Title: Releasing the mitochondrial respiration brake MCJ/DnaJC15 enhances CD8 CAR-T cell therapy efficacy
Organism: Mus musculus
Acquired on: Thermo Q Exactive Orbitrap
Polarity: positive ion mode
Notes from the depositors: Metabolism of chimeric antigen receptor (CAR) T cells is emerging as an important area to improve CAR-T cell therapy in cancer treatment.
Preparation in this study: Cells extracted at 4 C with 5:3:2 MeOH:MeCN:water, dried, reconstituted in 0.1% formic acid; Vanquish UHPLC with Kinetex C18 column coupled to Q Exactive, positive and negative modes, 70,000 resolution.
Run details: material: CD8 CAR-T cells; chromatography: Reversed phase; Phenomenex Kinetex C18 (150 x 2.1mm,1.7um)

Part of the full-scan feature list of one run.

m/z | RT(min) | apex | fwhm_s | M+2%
113.108 | 3.51 | 1.1e5 | 1 | -
144.982 | 3.52 | 1.1e6 | 3 | -
87.064 | 3.52 | 1.3e5 | 1 | -
110.020 | 3.53 | 7.5e5 | 4 | -
86.953 | 3.53 | 2.9e5 | 3 | -
74.096 | 3.54 | 1.1e6 | 4 | -
113.108 | 3.56 | 1.2e5 | 4 | -
153.114 | 3.56 | 9.2e4 | 1 | -
594.494 | 3.56 | 5.8e4 | 4 | -
83.061 | 3.56 | 4.1e5 | 3 | -
667.607 | 3.56 | 4.5e4 | 31 | -
110.020 | 3.57 | 7.9e5 | 4 | -
96.068 | 3.57 | 4.6e4 | 5 | -
99.055 | 3.58 | 4.3e5 | 2 | -
124.087 | 3.58 | 3.7e5 | 3 | -
111.092 | 3.58 | 1.5e5 | 3 | -
101.108 | 3.58 | 3.9e4 | 4 | -
113.071 | 3.58 | 4.8e5 | 5 | -
101.071 | 3.58 | 8.0e4 | 3 | -
74.096 | 3.60 | 1.1e6 | 2 | -
86.953 | 3.60 | 2.9e5 | 3 | -
89.619 | 3.60 | 9.1e4 | 4 | -
124.087 | 3.61 | 4.7e5 | 1 | -
140.082 | 3.61 | 1.5e5 | 5 | -
95.061 | 3.61 | 8.6e4 | 1 | -
101.071 | 3.61 | 7.5e4 | 2 | -
179.093 | 3.61 | 5.9e4 | 2 | -
107.061 | 3.61 | 5.1e4 | 1 | -
148.087 | 3.61 | 4.9e4 | 2 | -
202.109 | 3.61 | 4.2e4 | 2 | -
120.056 | 3.61 | 4.0e4 | 2 | -
99.055 | 3.61 | 6.7e5 | 1 | -
83.061 | 3.61 | 5.1e5 | 1 | -
163.098 | 3.61 | 1.7e5 | 2 | -
97.076 | 3.61 | 1.6e5 | 2 | -
122.071 | 3.61 | 1.1e5 | 3 | -
136.087 | 3.61 | 8.6e4 | 2 | -
153.113 | 3.61 | 7.5e4 | 2 | -
138.103 | 3.61 | 7.0e4 | 4 | -
109.076 | 3.61 | 5.5e4 | 1 | -
161.082 | 3.61 | 4.3e4 | 2 | -
82.053 | 3.61 | 4.1e4 | 6 | -
86.953 | 3.61 | 2.9e5 | 1 | -
74.096 | 3.62 | 1.1e6 | 1 | -
146.980 | 3.62 | 6.0e5 | 73 | -
74.096 | 3.64 | 9.8e5 | 1 | -
86.953 | 3.65 | 3.1e5 | 3 | -
495.570 | 3.65 | 4.7e4 | 48 | -
577.744 | 3.66 | 4.5e4 | 4 | -
592.420 | 3.66 | 4.4e4 | 4 | -
87.064 | 3.67 | 1.5e5 | 5 | -
89.619 | 3.67 | 9.3e4 | 5 | -
563.403 | 3.68 | 6.1e4 | 4 | -
74.096 | 3.69 | 1.0e6 | 2 | -
97.076 | 3.69 | 1.6e5 | 2 | -
163.098 | 3.69 | 1.5e5 | 2 | -
112.087 | 3.69 | 1.4e5 | 2 | -
140.082 | 3.69 | 1.2e5 | 2 | -
122.071 | 3.69 | 8.5e4 | 2 | -
155.129 | 3.69 | 6.5e4 | 2 | -
167.129 | 3.69 | 6.3e4 | 2 | -
136.087 | 3.69 | 6.2e4 | 2 | -
114.103 | 3.69 | 5.0e4 | 3 | -
70.065 | 3.69 | 4.7e4 | 3 | -
109.076 | 3.69 | 4.0e4 | 2 | -
160.074 | 3.69 | 3.9e4 | 2 | -
96.068 | 3.69 | 3.8e4 | 2 | -
85.076 | 3.70 | 8.0e5 | 2 | -
83.061 | 3.70 | 5.5e5 | 1 | -
99.055 | 3.70 | 5.0e5 | 1 | -
124.087 | 3.70 | 3.9e5 | 1 | -
87.092 | 3.70 | 3.7e5 | 3 | -
126.103 | 3.70 | 2.2e5 | 3 | -
111.092 | 3.70 | 1.7e5 | 1 | -
110.071 | 3.70 | 1.4e5 | 3 | -
101.071 | 3.70 | 1.3e5 | 1 | -
113.108 | 3.70 | 1.2e5 | 2 | -
153.113 | 3.70 | 1.1e5 | 1 | -
99.092 | 3.70 | 8.4e4 | 3 | -
101.035 | 3.70 | 6.2e4 | 3 | -
95.061 | 3.70 | 6.1e4 | 2 | -
107.061 | 3.70 | 5.3e4 | 2 | -
98.071 | 3.70 | 4.9e4 | 2 | -
101.108 | 3.70 | 4.1e4 | 2 | -
548.394 | 3.70 | 5.3e4 | 5 | -
563.069 | 3.71 | 4.9e4 | 5 | -
74.097 | 3.72 | 1.0e6 | 1 | -
548.728 | 3.73 | 4.6e4 | 5 | -
533.718 | 3.73 | 4.5e4 | 4 | -
110.020 | 3.74 | 1.0e6 | 8 | -
89.619 | 3.74 | 1.2e5 | 2 | -
87.064 | 3.74 | 2.4e5 | 2 | -
152.118 | 3.74 | 3.8e4 | 3 | -
181.145 | 3.74 | 3.8e4 | 2 | -
494.566 | 3.74 | 1.2e5 | 46 | -
747.534 | 3.74 | 5.1e4 | 3 | -
87.092 | 3.75 | 2.3e5 | 2 | -
112.087 | 3.75 | 1.2e5 | 4 | -
97.076 | 3.75 | 1.0e5 | 4 | -
155.129 | 3.75 | 7.6e4 | 3 | -
99.092 | 3.75 | 7.1e4 | 3 | -
165.114 | 3.75 | 4.8e4 | 2 | -
138.103 | 3.75 | 4.5e4 | 2 | -
140.118 | 3.75 | 3.8e4 | 2 | -
169.145 | 3.76 | 4.0e4 | 3 | -
69.045 | 3.76 | 3.9e5 | 3 | -
88.076 | 3.76 | 3.7e5 | 3 | -
89.619 | 3.76 | 3.4e5 | 2 | -
136.062 | 3.76 | 1.9e5 | 5 | -
798.542 | 3.76 | 1.4e5 | 2 | -
121.966 | 3.76 | 1.4e5 | 3 | -
728.560 | 3.76 | 1.0e5 | 3 | -
666.604 | 3.76 | 1.0e5 | 39 | -
726.544 | 3.76 | 7.4e4 | 2 | -
229.137 | 3.76 | 6.7e4 | 3 | -
769.055 | 3.76 | 4.7e4 | 2 | -
793.560 | 3.77 | 8.6e5 | 2 | -
805.054 | 3.77 | 8.1e5 | 2 | -
776.560 | 3.77 | 6.4e5 | 6 | -
85.076 | 3.77 | 6.3e5 | 2 | -
816.552 | 3.77 | 5.4e5 | 2 | -
790.536 | 3.77 | 4.2e5 | 3 | -
128.118 | 3.77 | 2.7e5 | 3 | -
896.539 | 3.77 | 2.4e5 | 2 | -
141.102 | 3.77 | 1.8e5 | 2 | -
940.527 | 3.77 | 1.6e5 | 1 | -
781.054 | 3.77 | 1.4e5 | 2 | -
700.528 | 3.77 | 1.3e5 | 3 | -
766.538 | 3.77 | 1.2e5 | 2 | -
85.395 | 3.77 | 1.0e5 | 3 | -
765.559 | 3.77 | 1.0e5 | 1 | -
153.114 | 3.77 | 1.0e5 | 3 | -
839.047 | 3.77 | 9.2e4 | 2 | -
752.560 | 3.77 | 8.2e4 | 3 | -
127.087 | 3.77 | 7.7e4 | 3 | -
873.041 | 3.77 | 7.4e4 | 1 | -
426.218 | 3.77 | 6.9e4 | 2 | -
780.046 | 3.77 | 6.8e4 | 2 | -
792.590 | 3.77 | 6.6e4 | 2 | -
750.543 | 3.77 | 6.6e4 | 2 | -
95.061 | 3.77 | 6.2e4 | 2 | -
856.571 | 3.77 | 6.1e4 | 1 | -
900.521 | 3.77 | 6.0e4 | 1 | -
906.533 | 3.77 | 5.5e4 | 1 | -
759.637 | 3.77 | 5.4e4 | 2 | -
748.526 | 3.77 | 4.9e4 | 2 | -
892.530 | 3.77 | 4.6e4 | 2 | -
789.548 | 3.77 | 4.6e4 | 2 | -
85.507 | 3.77 | 4.3e4 | 2 | -
748.036 | 3.77 | 4.3e4 | 3 | -
738.543 | 3.77 | 3.6e4 | 2 | -
786.602 | 3.77 | 1.1e6 | 3 | 17
872.540 | 3.77 | 1.0e6 | 1 | 12
113.071 | 3.77 | 9.3e5 | 1 | -
90.977 | 3.77 | 9.2e5 | 2 | -
732.555 | 3.77 | 8.1e5 | 4 | -
87.064 | 3.77 | 6.9e5 | 2 | -
83.060 | 3.77 | 6.2e5 | 1 | -
158.964 | 3.77 | 5.2e5 | 1 | -
362.926 | 3.77 | 4.7e5 | 1 | -
744.555 | 3.77 | 4.5e5 | 2 | -
124.087 | 3.77 | 4.2e5 | 1 | -
99.056 | 3.77 | 3.7e5 | 1 | -
89.395 | 3.77 | 3.5e5 | 2 | -
294.939 | 3.77 | 2.9e5 | 1 | -
766.575 | 3.77 | 2.8e5 | 3 | -
725.557 | 3.77 | 2.7e5 | 2 | -
812.543 | 3.77 | 2.2e5 | 2 | -
162.907 | 3.77 | 2.1e5 | 1 | -
89.731 | 3.77 | 2.0e5 | 2 | -
744.591 | 3.77 | 2.0e5 | 3 | -
782.062 | 3.77 | 1.9e5 | 2 | -
84.286 | 3.77 | 1.9e5 | 2 | -
498.901 | 3.77 | 1.8e5 | 1 | -
113.108 | 3.77 | 1.6e5 | 2 | -
87.176 | 3.77 | 1.6e5 | 2 | -
824.581 | 3.77 | 1.5e5 | 2 | -
792.046 | 3.77 | 1.4e5 | 1 | -
878.540 | 3.77 | 1.3e5 | 2 | -
216.923 | 3.77 | 1.3e5 | 1 | -
120.102 | 3.77 | 1.3e5 | 2 | -
836.543 | 3.77 | 1.3e5 | 2 | -
837.545 | 3.77 | 1.1e5 | 2 | -
868.532 | 3.77 | 1.1e5 | 1 | -
813.685 | 3.77 | 1.1e5 | 2 | -
783.526 | 3.77 | 9.9e4 | 2 | -
803.543 | 3.77 | 9.8e4 | 2 | -
796.549 | 3.77 | 9.7e4 | 2 | -
326.877 | 3.77 | 9.6e4 | 1 | -
802.538 | 3.77 | 9.2e4 | 2 | -
812.518 | 3.77 | 8.9e4 | 2 | -
854.570 | 3.77 | 8.9e4 | 1 | -
89.843 | 3.77 | 8.8e4 | 2 | -
830.061 | 3.77 | 8.6e4 | 2 | -
195.644 | 3.77 | 7.9e4 | 2 | -
84.510 | 3.77 | 7.8e4 | 2 | -
107.967 | 3.77 | 7.8e4 | 1 | -
850.550 | 3.77 | 7.6e4 | 2 | -
794.604 | 3.77 | 7.3e4 | 2 | -
820.548 | 3.77 | 7.0e4 | 1 | -
92.062 | 3.77 | 6.9e4 | 2 | -
602.343 | 3.77 | 6.8e4 | 1 | -
870.549 | 3.77 | 6.8e4 | 1 | -
904.478 | 3.77 | 6.4e4 | 1 | -
651.443 | 3.77 | 6.0e4 | 1 | -
918.533 | 3.77 | 6.0e4 | 1 | -
704.524 | 3.77 | 5.9e4 | 2 | -
78.175 | 3.77 | 5.6e4 | 2 | -
371.316 | 3.77 | 5.2e4 | 2 | -
86.729 | 3.77 | 5.0e4 | 1 | -
115.123 | 3.77 | 4.9e4 | 2 | -
352.793 | 3.77 | 4.9e4 | 1 | -
860.538 | 3.77 | 4.4e4 | 2 | -
195.895 | 3.77 | 4.1e4 | 1 | -
594.377 | 3.78 | 6.8e5 | 5 | -
660.424 | 3.78 | 5.8e5 | 2 | -
832.587 | 3.78 | 4.9e5 | 2 | 18
88.112 | 3.78 | 4.8e5 | 3 | -
730.539 | 3.78 | 4.8e5 | 4 | -
734.571 | 3.78 | 4.7e5 | 3 | -
790.560 | 3.78 | 4.2e5 | 2 | 84
742.575 | 3.78 | 3.7e5 | 4 | -
778.537 | 3.78 | 3.7e5 | 2 | -
430.914 | 3.78 | 3.3e5 | 1 | -
814.560 | 3.78 | 2.8e5 | 2 | 29
682.406 | 3.78 | 2.6e5 | 1 | -
84.081 | 3.78 | 2.4e5 | 5 | -
448.291 | 3.78 | 2.2e5 | 2 | -
754.537 | 3.78 | 2.0e5 | 2 | -
616.359 | 3.78 | 2.0e5 | 2 | -
252.876 | 3.78 | 1.9e5 | 1 | -
194.118 | 3.78 | 1.9e5 | 1 | -
620.393 | 3.78 | 1.8e5 | 1 | -
800.581 | 3.78 | 1.7e5 | 3 | -
706.539 | 3.78 | 1.7e5 | 5 | -
846.549 | 3.78 | 1.7e5 | 2 | 75
320.864 | 3.78 | 1.6e5 | 1 | -
678.471 | 3.78 | 1.6e5 | 2 | -
646.409 | 3.78 | 1.4e5 | 2 | -
770.606 | 3.78 | 1.1e5 | 2 | -
764.558 | 3.78 | 1.1e5 | 2 | -
802.597 | 3.78 | 1.1e5 | 1 | -
249.915 | 3.78 | 1.0e5 | 1 | -
125.071 | 3.78 | 1.0e5 | 2 | -
798.565 | 3.78 | 9.6e4 | 2 | -
829.053 | 3.78 | 9.6e4 | 2 | -
774.566 | 3.78 | 8.7e4 | 2 | -
536.335 | 3.78 | 8.2e4 | 1 | -
862.545 | 3.78 | 7.9e4 | 1 | -
104.107 | 3.78 | 7.5e4 | 2 | -
84.398 | 3.78 | 7.4e4 | 2 | -
623.412 | 3.78 | 7.2e4 | 1 | -
636.388 | 3.78 | 7.0e4 | 1 | -
718.539 | 3.78 | 6.9e4 | 2 | -
564.366 | 3.78 | 6.4e4 | 1 | -
608.393 | 3.78 | 6.3e4 | 2 | -
277.910 | 3.78 | 6.0e4 | 1 | -
672.423 | 3.78 | 6.0e4 | 1 | -
518.322 | 3.78 | 5.8e4 | 1 | -
718.575 | 3.78 | 5.6e4 | 2 | -
610.372 | 3.78 | 5.5e4 | 1 | -
84.045 | 3.78 | 4.9e4 | 2 | -
317.903 | 3.78 | 4.9e4 | 1 | -
644.391 | 3.78 | 4.8e4 | 1 | -
242.925 | 3.78 | 4.5e4 | 1 | -
87.401 | 3.78 | 4.5e4 | 2 | -
130.159 | 3.78 | 1.1e6 | 3 | -
820.526 | 3.78 | 3.8e5 | 2 | -
150.128 | 3.78 | 2.0e5 | 3 | -
701.560 | 3.78 | 2.0e5 | 5 | -
213.142 | 3.78 | 1.4e5 | 4 | -
844.526 | 3.78 | 1.3e5 | 2 | -
788.543 | 3.78 | 1.2e5 | 2 | -
497.344 | 3.78 | 9.4e4 | 1 | -
145.170 | 3.79 | 1.0e6 | 1 | -
300.278 | 3.79 | 5.3e5 | 1 | -
100.112 | 3.79 | 3.5e5 | 1 | -
200.972 | 3.79 | 3.2e5 | 4 | -
173.201 | 3.79 | 3.0e5 | 1 | -
354.932 | 3.79 | 2.5e5 | 2 | -
69.994 | 3.79 | 1.0e6 | 2 | -
493.712 | 3.79 | 9.9e5 | 1 | -
291.890 | 3.79 | 9.8e5 | 1 | -
332.916 | 3.79 | 9.2e5 | 1 | -
334.912 | 3.79 | 7.8e5 | 1 | -
293.885 | 3.79 | 7.2e5 | 1 | -
494.711 | 3.79 | 6.8e5 | 2 | -
117.139 | 3.79 | 4.8e5 | 2 | -
133.031 | 3.79 | 3.7e5 | 3 | -
336.909 | 3.79 | 2.8e5 | 1 | -
315.929 | 3.79 | 2.1e5 | 1 | -
221.994 | 3.79 | 1.7e5 | 2 | -
143.981 | 3.79 | 9.7e5 | 2 | -
161.970 | 3.79 | 9.5e5 | 1 | -
91.006 | 3.79 | 8.9e5 | 2 | -
101.509 | 3.79 | 8.5e5 | 2 | -
412.740 | 3.79 | 8.0e5 | 2 | -
123.040 | 3.79 | 7.7e5 | 3 | -
190.978 | 3.79 | 6.9e5 | 1 | -
420.250 | 3.79 | 6.2e5 | 2 | -
332.911 | 3.79 | 5.6e5 | 1 | -
92.006 | 3.79 | 5.4e5 | 1 | -
78.999 | 3.79 | 5.3e5 | 1 | -
291.885 | 3.79 | 5.1e5 | 1 | -
92.005 | 3.79 | 5.1e5 | 1 | -
413.738 | 3.79 | 4.7e5 | 2 | -
134.530 | 3.79 | 4.6e5 | 2 | -
132.032 | 3.79 | 4.4e5 | 2 | -
101.012 | 3.79 | 3.8e5 | 1 | -
504.713 | 3.79 | 3.7e5 | 2 | -
182.022 | 3.79 | 3.7e5 | 2 | -
420.746 | 3.79 | 3.6e5 | 2 | -
114.518 | 3.79 | 3.5e5 | 2 | -
98.961 | 3.79 | 3.5e5 | 1 | -
101.010 | 3.79 | 3.5e5 | 1 | -
401.762 | 3.79 | 3.3e5 | 3 | -
224.989 | 3.79 | 3.3e5 | 3 | -
307.900 | 3.79 | 3.2e5 | 2 | -
145.981 | 3.79 | 3.2e5 | 2 | -
160.984 | 3.79 | 3.0e5 | 2 | -
255.939 | 3.79 | 3.0e5 | 1 | -
93.503 | 3.79 | 3.0e5 | 3 | -
142.984 | 3.79 | 2.9e5 | 2 | -
70.991 | 3.79 | 2.8e5 | 2 | -
416.743 | 3.79 | 2.8e5 | 2 | -
506.711 | 3.79 | 2.6e5 | 1 | -
414.773 | 3.79 | 2.6e5 | 2 | -
83.536 | 3.79 | 2.1e5 | 2 | -
230.005 | 3.79 | 2.0e5 | 1 | -
314.944 | 3.79 | 1.9e5 | 1 | -
99.969 | 3.79 | 1.9e5 | 1 | -
184.018 | 3.79 | 1.8e5 | 2 | -
475.740 | 3.79 | 1.7e5 | 2 | -
147.952 | 3.79 | 1.7e5 | 1 | -
421.278 | 3.79 | 1.6e5 | 2 | -
772.550 | 3.79 | 1.5e5 | 1 | -
504.346 | 3.79 | 1.3e5 | 3 | -
97.515 | 3.80 | 1.2e6 | 6 | -
271.917 | 3.80 | 1.1e6 | 2 | -
399.764 | 3.80 | 1.1e6 | 3 | -
140.962 | 3.80 | 1.0e6 | 2 | -
402.773 | 3.80 | 9.9e5 | 2 | -
418.250 | 3.80 | 9.2e5 | 2 | -
398.762 | 3.80 | 8.1e5 | 2 | -
403.754 | 3.80 | 8.1e5 | 2 | -
100.011 | 3.80 | 7.7e5 | 2 | -
112.967 | 3.80 | 7.6e5 | 2 | -
114.559 | 3.80 | 7.5e5 | 2 | -
94.547 | 3.80 | 7.4e5 | 2 | -
120.526 | 3.80 | 7.3e5 | 2 | -
153.993 | 3.80 | 7.1e5 | 2 | -
185.997 | 3.80 | 6.5e5 | 2 | -
183.986 | 3.80 | 5.6e5 | 3 | -
273.917 | 3.80 | 5.4e5 | 1 | -
108.023 | 3.80 | 5.2e5 | 4 | -
224.012 | 3.80 | 5.2e5 | 3 | -
415.743 | 3.80 | 5.1e5 | 3 | -
211.011 | 3.80 | 5.1e5 | 2 | -
484.728 | 3.80 | 4.7e5 | 1 | -
152.047 | 3.80 | 4.5e5 | 1 | -
120.026 | 3.80 | 4.5e5 | 2 | -
248.165 | 3.80 | 4.5e5 | 2 | -
74.032 | 3.80 | 4.5e5 | 2 | -
432.258 | 3.80 | 4.3e5 | 3 | -
505.713 | 3.80 | 4.3e5 | 1 | -
157.989 | 3.80 | 4.2e5 | 2 | -
102.533 | 3.80 | 3.9e5 | 2 | -
371.265 | 3.80 | 3.7e5 | 2 | -
97.969 | 3.80 | 3.3e5 | 3 | -
155.991 | 3.80 | 3.3e5 | 6 | -
208.015 | 3.80 | 3.2e5 | 2 | -
83.038 | 3.80 | 3.2e5 | 3 | -
130.035 | 3.80 | 3.1e5 | 1 | -
200.000 | 3.80 | 3.0e5 | 2 | -
361.167 | 3.80 | 3.0e5 | 2 | -
121.023 | 3.80 | 3.0e5 | 2 | -
417.741 | 3.80 | 2.9e5 | 3 | -
97.992 | 3.80 | 2.8e5 | 3 | -
119.957 | 3.80 | 2.7e5 | 1 | -
503.714 | 3.80 | 2.6e5 | 2 | -
883.498 | 3.80 | 2.6e5 | 1 | -
208.039 | 3.80 | 2.5e5 | 2 | -
391.778 | 3.80 | 2.4e5 | 3 | -
74.531 | 3.80 | 2.3e5 | 2 | -
305.899 | 3.80 | 2.2e5 | 4 | -
142.959 | 3.80 | 2.2e5 | 3 | -
423.788 | 3.80 | 2.2e5 | 1 | -
131.034 | 3.80 | 2.2e5 | 3 | -
423.286 | 3.80 | 2.0e5 | 3 | -
108.518 | 3.80 | 2.0e5 | 3 | -
491.215 | 3.80 | 1.9e5 | 3 | -
429.750 | 3.80 | 1.9e5 | 3 | -
573.998 | 3.80 | 1.7e5 | 2 | -
411.244 | 3.80 | 1.7e5 | 2 | -
213.010 | 3.80 | 1.5e5 | 1 | -
138.995 | 3.80 | 9.8e5 | 3 | -
90.007 | 3.80 | 9.6e5 | 5 | -
328.915 | 3.80 | 9.0e5 | 3 | -
152.995 | 3.80 | 8.6e5 | 6 | -
123.049 | 3.80 | 8.3e5 | 2 | -
